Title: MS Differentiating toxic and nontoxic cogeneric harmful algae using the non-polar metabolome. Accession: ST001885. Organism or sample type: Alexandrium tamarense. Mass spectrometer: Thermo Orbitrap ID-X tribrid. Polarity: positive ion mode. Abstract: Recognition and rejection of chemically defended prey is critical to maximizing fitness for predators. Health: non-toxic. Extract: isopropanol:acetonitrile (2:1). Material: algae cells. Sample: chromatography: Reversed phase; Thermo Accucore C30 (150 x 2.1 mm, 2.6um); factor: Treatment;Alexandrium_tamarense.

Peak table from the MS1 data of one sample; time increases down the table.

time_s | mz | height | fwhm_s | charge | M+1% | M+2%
117 | 625.193 | 1.4e6 | 4 | 1 | 42 | 13
117 | 402.358 | 1.3e6 | 3 | 1 | 29 | -
117 | 647.175 | 1.1e6 | 3 | 1 | 43 | 14
117 | 642.220 | 8.1e5 | 4 | 1 | 44 | 16
117 | 666.220 | 7.0e5 | 4 | 1 | 37 | 14
117 | 581.399 | 4.9e5 | 5 | 1 | 59 | -
117 | 742.474 | 3.8e5 | 6 | - | - | -
117 | 670.251 | 3.7e5 | 4 | 1 | 50 | -
117 | 502.374 | 2.7e6 | 4 | 1 | 36 | -
117 | 556.384 | 2.5e6 | 3 | 1 | 35 | -
117 | 660.432 | 7.3e5 | 3 | 1 | 32 | -
117 | 952.578 | 4.3e5 | 4 | 1 | 61 | -
117 | 760.542 | 4.2e5 | 3 | 1 | 46 | -
118 | 458.348 | 2.0e6 | 3 | 1 | 31 | -
118 | 716.516 | 9.3e5 | 3 | 1 | 36 | -
118 | 486.379 | 5.4e5 | 3 | 1 | 31 | -
118 | 1022.756 | 3.8e5 | 3 | 1 | 42 | -
118 | 422.348 | 3.2e5 | 3 | - | - | -
118 | 456.368 | 1.7e6 | 3 | 1 | 29 | -
118 | 470.384 | 1.1e6 | 2 | 1 | 31 | -
118 | 337.237 | 1.1e6 | 3 | 1 | 20 | -
118 | 369.264 | 8.5e5 | 3 | - | - | -
118 | 394.316 | 8.0e5 | 3 | 1 | 17 | -
118 | 341.247 | 7.3e5 | 6 | 1 | 22 | -
118 | 691.471 | 6.6e5 | 3 | 1 | 43 | -
118 | 688.463 | 6.0e5 | 4 | 1 | 34 | 28
118 | 442.353 | 6.0e5 | 3 | 1 | 33 | -
118 | 373.253 | 5.2e5 | 3 | - | - | -
118 | 365.269 | 5.1e5 | 3 | 1 | 25 | -
118 | 386.290 | 4.8e5 | 3 | - | - | -
118 | 839.455 | 4.5e5 | 3 | 1 | 49 | -
118 | 398.327 | 4.0e5 | 3 | - | - | -
118 | 689.458 | 3.9e5 | 3 | 1 | 43 | -
118 | 419.277 | 3.7e5 | 3 | - | - | -
118 | 391.246 | 3.6e5 | 2 | - | - | -
118 | 463.303 | 3.4e5 | 4 | 1 | 34 | -
118 | 834.500 | 3.2e5 | 2 | - | - | -
118 | 305.211 | 3.2e5 | 3 | - | - | -
119 | 672.489 | 1.7e6 | 3 | 1 | 43 | -
119 | 357.242 | 1.1e6 | 3 | 1 | 22 | -
119 | 402.300 | 1.1e6 | 2 | - | - | -
119 | 656.416 | 8.6e5 | 4 | 1 | 40 | 24
119 | 638.426 | 6.5e5 | 3 | 1 | 47 | -
119 | 837.439 | 5.8e5 | 2 | 1 | 40 | -
119 | 752.495 | 5.6e5 | 4 | 1 | 58 | -
119 | 370.295 | 4.9e5 | 3 | - | - | -
119 | 365.247 | 3.7e5 | 3 | - | - | -
119 | 325.358 | 3.5e5 | 3 | - | - | -
119 | 790.589 | 3.2e5 | 6 | - | - | -
119 | 628.463 | 2.7e6 | 3 | 1 | 34 | -
119 | 628.406 | 5.7e5 | 5 | 1 | 41 | -
119 | 562.395 | 5.1e5 | 4 | - | - | -
120 | 686.447 | 8.4e5 | 4 | 1 | 37 | -
120 | 698.447 | 3.4e5 | 7 | - | - | -
120 | 840.477 | 2.2e6 | 3 | 1 | 40 | -
120 | 652.442 | 9.9e5 | 3 | 1 | 41 | -
120 | 658.510 | 9.5e5 | 7 | 1 | 47 | -
120 | 746.563 | 4.9e5 | 6 | - | - | -
120 | 580.343 | 4.0e5 | 4 | - | - | -
121 | 1001.722 | 2.1e6 | 2 | 1 | 64 | -
121 | 702.536 | 7.8e5 | 6 | 1 | 36 | -
121 | 864.625 | 6.0e5 | 2 | - | - | -
121 | 173.448 | 5.4e5 | 4 | - | - | -
121 | 738.458 | 5.4e5 | 4 | 1 | 50 | -
121 | 692.494 | 4.5e5 | 4 | 1 | 40 | -
121 | 833.488 | 4.1e5 | 14 | - | - | -
121 | 834.500 | 4.0e5 | 10 | 1 | 64 | -
121 | 487.301 | 3.9e5 | 3 | - | - | -
121 | 736.521 | 3.5e5 | 6 | - | - | -
121 | 493.476 | 3.4e5 | 3 | - | - | -
122 | 1278.745 | 2.2e6 | 3 | 1 | 110 | 39
122 | 712.463 | 1.9e6 | 4 | 1 | 62 | 13
122 | 535.321 | 1.6e6 | 3 | 1 | 44 | -
122 | 630.379 | 9.0e5 | 4 | - | - | -
122 | 820.599 | 7.0e5 | 3 | - | - | -
122 | 662.448 | 6.1e5 | 4 | - | - | -
122 | 293.308 | 4.1e5 | 6 | - | - | -
122 | 739.441 | 4.0e5 | 3 | - | - | -
122 | 1307.780 | 3.7e5 | 3 | - | - | -
122 | 963.567 | 2.8e6 | 3 | 2 | 112 | -
122 | 728.425 | 1.0e6 | 4 | 1 | 26 | -
122 | 570.358 | 8.6e5 | 3 | 1 | 28 | -
122 | 776.573 | 8.2e5 | 3 | 1 | 51 | -
122 | 463.131 | 7.9e5 | 2 | - | - | -
122 | 630.421 | 7.2e5 | 12 | 1 | 47 | -
122 | 595.342 | 4.5e5 | 2 | - | - | -
122 | 978.542 | 4.4e5 | 4 | - | - | -
122 | 571.342 | 4.3e5 | 3 | - | - | -
122 | 966.546 | 4.3e5 | 3 | 2 | 70 | -
122 | 358.347 | 3.6e5 | 3 | - | - | -
122 | 744.432 | 3.3e5 | 3 | - | - | -
123 | 602.426 | 2.0e6 | 6 | 1 | 36 | -
123 | 604.406 | 1.8e6 | 3 | 1 | 29 | -
123 | 570.458 | 1.5e6 | 6 | 1 | 31 | -
123 | 732.547 | 1.2e6 | 3 | 1 | 42 | -
123 | 614.484 | 1.1e6 | 7 | 1 | 42 | -
123 | 752.474 | 1.1e6 | 4 | 1 | 46 | -
123 | 483.409 | 5.3e5 | 4 | - | - | -
123 | 394.324 | 4.8e5 | 8 | - | - | -
123 | 663.451 | 4.6e5 | 2 | - | - | -
